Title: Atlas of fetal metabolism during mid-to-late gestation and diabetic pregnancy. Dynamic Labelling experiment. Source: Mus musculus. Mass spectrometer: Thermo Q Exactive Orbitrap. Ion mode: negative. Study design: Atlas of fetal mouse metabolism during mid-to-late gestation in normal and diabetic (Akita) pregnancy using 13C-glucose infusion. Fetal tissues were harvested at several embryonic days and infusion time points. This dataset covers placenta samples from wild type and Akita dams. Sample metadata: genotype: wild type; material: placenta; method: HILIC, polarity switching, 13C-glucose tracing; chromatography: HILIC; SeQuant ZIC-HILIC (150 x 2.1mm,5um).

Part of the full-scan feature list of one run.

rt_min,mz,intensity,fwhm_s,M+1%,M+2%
4.73,237.0906,1.5e4,52,-,-
4.78,128.0288,1.3e5,12,-,-
4.78,256.0583,1.1e5,18,-,-
4.78,126.9036,1.0e5,15,-,-
4.78,176.0551,8.7e4,18,-,-
4.78,215.1026,7.5e4,22,-,-
4.78,128.0379,6.3e4,15,-,-
4.78,307.1039,5.8e4,15,-,-
4.78,470.1877,5.6e4,12,-,-
4.78,129.0309,5.4e4,12,-,-
4.78,231.0975,5.4e4,18,-,-
4.78,308.1244,5.1e4,25,-,-
4.78,156.0653,4.9e4,64,-,-
4.78,281.0880,4.8e4,19,-,-
4.78,849.5013,4.5e4,12,-,-
4.78,182.0480,4.2e4,12,-,-
4.78,195.0070,4.2e4,12,-,-
4.78,615.3437,4.0e4,12,-,-
4.78,732.4225,4.0e4,12,-,-
4.78,498.2652,3.8e4,12,-,-
4.78,115.0863,3.8e4,12,-,-
4.78,381.1870,3.7e4,12,-,-
4.78,172.0965,3.3e4,19,-,-
4.78,302.0508,3.2e4,12,-,-
4.78,125.8987,3.2e4,41,-,-
4.78,154.0608,2.8e4,32,-,-
4.78,244.0929,2.6e4,15,-,-
4.78,245.1133,2.5e4,12,-,-
4.78,200.1030,2.2e4,12,-,-
4.78,114.0546,1.8e4,28,-,-
4.78,296.2584,1.6e4,65,-,-
4.78,369.1767,1.5e4,19,-,-
4.78,181.0857,1.4e4,42,-,-
4.78,254.1026,1.4e4,12,-,-
4.78,210.1123,1.2e4,18,-,-
4.83,140.0703,2.1e5,117,9,-
4.83,139.0498,1.9e5,16,-,-
4.83,267.0849,7.5e4,19,-,-
4.83,295.1498,7.0e4,16,-,-
4.83,134.0808,6.9e4,19,-,-
